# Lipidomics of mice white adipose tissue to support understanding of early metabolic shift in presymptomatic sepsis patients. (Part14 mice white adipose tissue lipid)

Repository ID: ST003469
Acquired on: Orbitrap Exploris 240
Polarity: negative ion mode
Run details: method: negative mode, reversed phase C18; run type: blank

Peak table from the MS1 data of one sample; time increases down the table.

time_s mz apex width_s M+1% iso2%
315 816.732 2.5e4 9 - -
316 457.879 3.1e4 26 - -
316 514.833 2.9e4 5 - -
316 441.891 2.7e4 5 - -
317 1026.256 2.7e4 5 - -
317 511.962 2.3e4 25 - -
317 437.814 2.4e4 39 - -
318 462.117 2.9e4 17 - -
318 492.831 2.6e4 25 - -
318 224.827 2.3e4 9 - -
319 241.883 2.9e4 43 - -
319 656.160 2.6e4 13 - -
320 462.879 2.5e4 26 - -
321 712.838 2.3e4 21 - -
321 305.215 2.8e4 8 - -
321 671.797 2.5e4 4 - -
321 238.858 2.3e4 21 - -
323 309.895 2.6e4 53 - -
323 628.807 3.3e4 56 - -
324 814.040 3.6e4 3 - -
324 953.233 3.2e4 24 - -
324 802.053 2.8e4 3 - -
325 783.128 3.3e4 5 - -
325 783.993 2.8e4 4 - -
325 824.067 5.1e4 4 - -
325 564.829 2.4e4 28 - -
326 822.071 4.1e4 7 76 -
326 796.019 3.5e4 6 - -
326 784.129 3.0e4 4 - -
327 634.760 2.7e4 17 - -
327 208.936 2.6e4 21 - -
327 393.171 2.5e4 4 - -
327 790.783 2.3e4 5 - -
327 389.891 2.7e4 13 - -
329 309.174 3.0e4 72 - -
329 506.133 2.8e4 27 - -
329 603.810 2.5e4 22 - -
329 342.825 2.8e4 12 - -
329 443.831 2.8e4 15 - -
329 243.947 2.8e4 15 - -
